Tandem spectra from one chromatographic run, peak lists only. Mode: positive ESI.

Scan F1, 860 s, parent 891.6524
71.074 / 4
86.097 / 40
146.981 / 30
184.073 / 12
640.599 / 100
764.592 / 19
823.664 / 99

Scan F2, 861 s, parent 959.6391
86.097 / 26
146.981 / 23
640.599 / 72
764.590 / 25
823.665 / 100

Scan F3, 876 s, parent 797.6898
86.097 / 21
124.999 / 9
184.073 / 100
264.268 / 15
265.270 / 9
797.689 / 23

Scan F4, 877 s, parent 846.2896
73.047 / 28
91.058 / 39
149.045 / 39
167.055 / 41
221.084 / 64
225.042 / 82
227.021 / 11
239.094 / 100
281.051 / 10
283.030 / 6
295.102 / 56
299.061 / 43
313.112 / 6
369.121 / 46

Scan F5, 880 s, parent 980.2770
73.047 / 60
91.058 / 73
149.044 / 41
167.055 / 41
221.084 / 35
225.042 / 44
239.094 / 46
281.051 / 23
285.009 / 24
299.061 / 100
355.069 / 43
359.027 / 39
429.088 / 55
503.106 / 34

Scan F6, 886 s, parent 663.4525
51.970 / 5
54.040 / 4
57.070 / 7
108.933 / 5
189.181 / 6
327.077 / 45
383.141 / 52
439.202 / 61
495.265 / 100
549.685 / 5
551.325 / 21
607.391 / 44
663.445 / 40

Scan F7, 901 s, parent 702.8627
71.087 / 7
89.060 / 5
90.977 / 67
95.097 / 4
158.964 / 69
226.951 / 100
227.806 / 4
294.938 / 6
362.925 / 32
430.911 / 30

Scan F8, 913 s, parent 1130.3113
91.058 / 86
149.045 / 47
167.055 / 56
221.084 / 45
225.042 / 64
239.094 / 91
285.010 / 33
299.061 / 100
300.060 / 34
355.068 / 99
357.067 / 33
359.028 / 39
429.087 / 63
431.085 / 36

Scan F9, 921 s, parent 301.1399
62.982 / 10
85.062 / 2
154.952 / 2
202.024 / 2
232.978 / 13
286.173 / 3
301.140 / 100

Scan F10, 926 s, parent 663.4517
57.071 / 18
71.086 / 6
327.077 / 39
383.140 / 42
439.203 / 46
495.265 / 100
551.326 / 27
607.389 / 35
663.450 / 35

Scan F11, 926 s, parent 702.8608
50.958 / 5
57.904 / 7
70.937 / 6
90.977 / 92
110.046 / 5
158.964 / 73
159.809 / 5
226.951 / 100
236.209 / 6
296.731 / 6
362.923 / 41
363.773 / 6
388.733 / 6
430.914 / 40

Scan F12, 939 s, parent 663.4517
57.070 / 15
327.078 / 46
383.140 / 40
439.203 / 56
495.190 / 6
495.265 / 100
539.905 / 4
551.324 / 27
607.386 / 38
663.455 / 31

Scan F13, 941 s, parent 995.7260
184.073 / 23
190.783 / 5
279.089 / 6
460.358 / 5
530.933 / 5
590.198 / 5
623.502 / 5
927.735 / 100

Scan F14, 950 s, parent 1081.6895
90.977 / 100
158.963 / 47
184.099 / 14
226.951 / 91
227.153 / 5
877.717 / 11

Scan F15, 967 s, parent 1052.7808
116.968 / 65
184.073 / 12
195.036 / 100
196.038 / 10

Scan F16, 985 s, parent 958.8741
74.060 / 4
74.097 / 26
83.086 / 16
100.112 / 100

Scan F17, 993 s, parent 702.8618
90.977 / 90
158.964 / 58
226.951 / 100
294.937 / 7
362.926 / 30
430.912 / 27

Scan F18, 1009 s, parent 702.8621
90.977 / 92
158.964 / 75
226.950 / 100
294.940 / 5
362.927 / 35
430.915 / 32
498.904 / 4
565.452 / 5

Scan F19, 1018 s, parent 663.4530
57.071 / 20
229.859 / 4
323.159 / 6
327.077 / 56
383.139 / 36
439.202 / 58
495.265 / 100
551.328 / 30
594.815 / 4
607.390 / 32
663.451 / 32

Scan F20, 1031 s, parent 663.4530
57.070 / 16
327.077 / 33
383.140 / 45
439.202 / 52
495.266 / 100
551.326 / 28
607.389 / 40
663.450 / 33

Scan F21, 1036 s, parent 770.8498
56.915 / 6
90.977 / 94
158.964 / 63
226.951 / 100
279.197 / 6
349.913 / 7
362.925 / 25
430.913 / 37
591.537 / 6

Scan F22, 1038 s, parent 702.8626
90.977 / 83
158.964 / 70
204.960 / 4
226.927 / 6
226.951 / 100
362.925 / 32
430.911 / 37

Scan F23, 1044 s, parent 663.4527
57.071 / 25
323.157 / 5
327.078 / 59
383.139 / 53
439.202 / 68
495.264 / 100
551.326 / 39
607.391 / 47
608.175 / 5
663.452 / 41

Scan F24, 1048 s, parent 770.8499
90.977 / 91
110.905 / 5
134.916 / 6
145.103 / 6
158.963 / 65
206.786 / 38
226.950 / 100
297.699 / 7
362.927 / 30
430.914 / 26
498.898 / 7

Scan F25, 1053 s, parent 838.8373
90.977 / 58
109.102 / 6
158.964 / 49
226.951 / 100
362.925 / 21
413.868 / 6
430.910 / 26
565.515 / 11
566.885 / 7
668.877 / 6

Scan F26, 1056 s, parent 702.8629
90.977 / 77
158.963 / 59
226.951 / 100
294.937 / 6
362.926 / 30
430.912 / 34

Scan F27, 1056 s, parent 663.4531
57.071 / 15
327.077 / 43
383.141 / 47
439.200 / 45
495.190 / 6
495.265 / 100
551.327 / 31
607.388 / 41
663.451 / 32

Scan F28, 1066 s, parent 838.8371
90.977 / 51
158.964 / 52
206.912 / 8
206.936 / 28
226.951 / 100
312.678 / 5
325.754 / 5
362.926 / 10
430.912 / 24
498.899 / 6
537.483 / 6
551.504 / 6
565.515 / 18
566.889 / 5

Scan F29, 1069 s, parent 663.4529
57.071 / 17
251.045 / 4
327.077 / 50
383.141 / 45
439.202 / 62
495.266 / 100
551.325 / 31
607.392 / 38
663.452 / 42

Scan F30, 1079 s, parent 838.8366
90.977 / 80
95.086 / 7
122.157 / 6
158.964 / 59
179.127 / 6
206.930 / 43
226.951 / 100
341.060 / 5
362.924 / 7
430.913 / 30
514.950 / 5
565.521 / 7
729.216 / 6

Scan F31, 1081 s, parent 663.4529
57.070 / 14
242.753 / 4
323.157 / 5
327.077 / 51
383.139 / 43
439.204 / 50
495.264 / 100
551.326 / 32
607.395 / 40
663.458 / 33

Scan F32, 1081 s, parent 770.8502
90.977 / 86
107.005 / 5
158.963 / 65
226.951 / 100
296.972 / 5
362.925 / 31
362.972 / 6
419.728 / 5
430.914 / 40
498.898 / 6
540.668 / 5
597.545 / 5
621.251 / 5
765.895 / 6

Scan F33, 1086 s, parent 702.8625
90.977 / 81
158.964 / 56
206.804 / 23
226.951 / 100
362.925 / 36
430.913 / 34

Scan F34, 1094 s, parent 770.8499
76.007 / 5
90.977 / 80
158.964 / 62
170.107 / 6
215.860 / 6
226.951 / 100
239.185 / 5
283.251 / 5
294.935 / 7
362.925 / 28
430.913 / 34
577.888 / 7

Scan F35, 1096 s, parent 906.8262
90.977 / 51
95.086 / 12
158.963 / 53
226.951 / 100
362.924 / 9
430.911 / 25
566.887 / 8
624.789 / 7
704.105 / 7

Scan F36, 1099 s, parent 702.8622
90.977 / 75
158.964 / 54
206.806 / 20
226.951 / 100
294.938 / 5
362.925 / 33
430.915 / 29

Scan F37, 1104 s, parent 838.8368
84.013 / 5
90.977 / 58
120.010 / 5
158.964 / 61
206.937 / 37
226.951 / 100
256.174 / 5
362.926 / 20
430.912 / 26
565.520 / 5

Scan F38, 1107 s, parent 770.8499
62.985 / 5
90.977 / 70
158.964 / 62
210.064 / 6
213.234 / 5
226.931 / 5
226.952 / 100
362.924 / 24
395.804 / 6
430.911 / 35

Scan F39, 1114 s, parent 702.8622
90.977 / 77
158.964 / 55
226.951 / 100
294.938 / 9
362.925 / 36
430.912 / 34

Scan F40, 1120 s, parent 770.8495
69.062 / 5
90.977 / 100
158.963 / 56
215.018 / 6
215.977 / 6
226.951 / 99
241.931 / 6
321.653 / 7
362.926 / 32
430.912 / 35
498.895 / 9
614.914 / 7
708.571 / 7

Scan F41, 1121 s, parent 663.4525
57.070 / 8
208.939 / 17
327.077 / 39
383.140 / 45
439.203 / 57
495.265 / 100
551.325 / 23
607.389 / 39
663.450 / 34

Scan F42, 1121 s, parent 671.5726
61.085 / 5
73.029 / 9
100.978 / 5
233.153 / 8
277.933 / 6
303.231 / 10
307.283 / 6
354.831 / 5
510.899 / 6
671.570 / 100

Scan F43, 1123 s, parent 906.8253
64.988 / 5
65.926 / 4
90.977 / 57
128.930 / 4
158.964 / 46
202.004 / 5
226.951 / 100
362.923 / 10
430.913 / 23
498.897 / 11
570.139 / 5
579.792 / 4

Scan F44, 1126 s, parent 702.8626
90.977 / 82
158.964 / 67
226.951 / 100
294.939 / 4
362.924 / 35
430.912 / 38

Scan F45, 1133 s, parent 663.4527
57.070 / 7
327.077 / 44
352.787 / 5
383.140 / 46
439.202 / 55
495.266 / 100
551.324 / 22
607.390 / 35
663.449 / 34

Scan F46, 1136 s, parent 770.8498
90.977 / 75
158.964 / 57
187.836 / 5
206.810 / 39
226.951 / 100
267.945 / 5
272.184 / 5
273.903 / 5
362.925 / 26
430.910 / 37
751.740 / 5

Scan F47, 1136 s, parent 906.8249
65.892 / 5
81.070 / 6
90.977 / 52
158.964 / 46
207.063 / 36
226.951 / 100
362.924 / 10
430.913 / 19
489.747 / 5
498.904 / 9
566.887 / 9

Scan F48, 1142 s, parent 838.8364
90.977 / 53
127.113 / 4
151.103 / 4
158.963 / 49
226.951 / 100
362.926 / 9
430.912 / 31
498.899 / 8
565.523 / 8
566.883 / 7
767.476 / 4

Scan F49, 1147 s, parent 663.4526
57.071 / 22
197.005 / 5
239.839 / 4
327.076 / 45
383.139 / 49
439.204 / 57
495.265 / 100
551.327 / 25
607.392 / 51
663.453 / 44

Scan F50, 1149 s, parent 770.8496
90.977 / 69
132.061 / 5
136.115 / 5
137.168 / 4
158.964 / 62
208.061 / 24
226.950 / 100
362.924 / 28
398.295 / 5
430.912 / 37
630.601 / 5
675.457 / 6
706.706 / 6

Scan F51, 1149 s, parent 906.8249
90.977 / 54
125.150 / 5
158.963 / 40
206.803 / 27
206.827 / 9
226.951 / 100
362.926 / 8
386.054 / 5
401.800 / 4
415.758 / 5
430.910 / 25
457.920 / 5
498.893 / 10
575.725 / 5

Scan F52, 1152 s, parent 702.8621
90.977 / 79
158.964 / 64
208.948 / 12
226.951 / 100
362.925 / 39
430.913 / 36
498.898 / 5

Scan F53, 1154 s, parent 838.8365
84.972 / 5
90.977 / 76
158.964 / 64
226.950 / 100
362.927 / 21
430.915 / 38
498.901 / 7
566.883 / 5

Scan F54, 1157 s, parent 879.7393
81.070 / 10
206.755 / 41
212.910 / 5
399.863 / 5
626.894 / 5
879.739 / 100

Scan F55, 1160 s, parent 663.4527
57.071 / 13
166.199 / 4
327.077 / 52
383.142 / 46
439.202 / 52
495.189 / 6
495.265 / 100
551.326 / 23
607.390 / 37
663.456 / 25

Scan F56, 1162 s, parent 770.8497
90.977 / 85
158.964 / 54
208.059 / 8
208.082 / 9
226.951 / 100
362.927 / 26
396.747 / 4
430.910 / 29

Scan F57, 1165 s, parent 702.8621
90.977 / 74
158.964 / 59
226.951 / 100
294.939 / 8
362.925 / 33
430.914 / 36

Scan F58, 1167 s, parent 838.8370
90.977 / 50
158.964 / 49
219.791 / 4
226.951 / 100
354.725 / 4
362.925 / 9
430.913 / 22
479.109 / 4
498.899 / 5

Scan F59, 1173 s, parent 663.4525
57.070 / 11
181.860 / 5
242.881 / 5
321.903 / 5
327.077 / 45
383.140 / 47
439.203 / 59
495.264 / 100
495.605 / 4
551.330 / 31
607.391 / 43
663.452 / 44

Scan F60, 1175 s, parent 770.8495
54.937 / 4
90.977 / 78
133.947 / 5
158.964 / 79
208.076 / 29
226.951 / 100
362.925 / 27
430.912 / 38
535.598 / 6

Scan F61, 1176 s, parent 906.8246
90.977 / 43
158.964 / 55
207.106 / 27
226.927 / 7
226.951 / 100
362.924 / 18
430.913 / 25
498.896 / 5
566.885 / 8

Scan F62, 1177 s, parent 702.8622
90.977 / 78
158.964 / 56
226.927 / 5
226.951 / 100
294.940 / 4
362.925 / 39
430.913 / 40

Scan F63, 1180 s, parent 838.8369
90.977 / 70
158.964 / 54
208.933 / 8
208.954 / 8
226.951 / 100
362.927 / 16
430.912 / 31
498.898 / 8
618.006 / 4

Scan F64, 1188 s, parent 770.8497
90.977 / 88
104.053 / 5
158.964 / 76
208.081 / 17
226.950 / 100
362.925 / 33
430.912 / 30
461.438 / 6
464.433 / 5
498.897 / 10
538.955 / 5
617.236 / 6
628.091 / 5
686.308 / 5

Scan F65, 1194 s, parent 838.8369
90.977 / 58
158.964 / 54
208.934 / 6
208.953 / 7
226.951 / 100
362.927 / 15
430.912 / 26
498.905 / 6
566.883 / 4

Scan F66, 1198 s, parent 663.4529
57.071 / 18
80.090 / 4
99.877 / 4
323.159 / 5
327.078 / 50
383.140 / 41
439.202 / 53
495.265 / 100
519.164 / 5
551.329 / 33
607.392 / 39
663.449 / 34

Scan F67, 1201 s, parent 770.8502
75.027 / 4
90.977 / 80
156.019 / 4
158.964 / 64
226.951 / 100
362.926 / 26
430.911 / 36
498.902 / 6
640.193 / 4
666.196 / 4
727.787 / 5

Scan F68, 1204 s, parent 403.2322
60.031 / 6
72.910 / 6
129.018 / 29
207.136 / 35
267.096 / 100
335.083 / 8

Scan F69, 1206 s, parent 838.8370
90.977 / 59
158.964 / 54
208.939 / 13
226.951 / 100
362.926 / 18
430.914 / 26
498.900 / 12
565.512 / 5
566.879 / 5

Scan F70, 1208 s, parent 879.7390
78.062 / 6
81.070 / 12
90.025 / 6
206.768 / 30
270.245 / 7
309.912 / 8
381.321 / 7
445.041 / 8
879.738 / 100

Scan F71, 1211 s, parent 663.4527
57.070 / 17
70.894 / 4
200.249 / 5
323.159 / 8
327.077 / 50
383.139 / 44
439.203 / 49
495.265 / 100
551.326 / 35
607.392 / 40
663.452 / 37

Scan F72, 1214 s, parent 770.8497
90.977 / 78
158.964 / 68
226.951 / 100
362.927 / 28
430.912 / 28
498.898 / 5

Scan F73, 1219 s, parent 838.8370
90.977 / 58
158.964 / 51
208.945 / 14
226.951 / 100
362.924 / 17
430.912 / 26
498.898 / 7
566.880 / 4

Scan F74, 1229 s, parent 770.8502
90.977 / 89
158.964 / 68
226.951 / 100
362.925 / 29
430.911 / 34
441.982 / 4
498.896 / 6

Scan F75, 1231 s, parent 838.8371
90.977 / 56
158.964 / 52
226.951 / 100
362.926 / 15
430.911 / 32
498.898 / 7

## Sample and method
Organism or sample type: Homo sapiens
MS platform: Q-Exactive HF
Time: after training
Treatment: after mindfulness training
Dataset: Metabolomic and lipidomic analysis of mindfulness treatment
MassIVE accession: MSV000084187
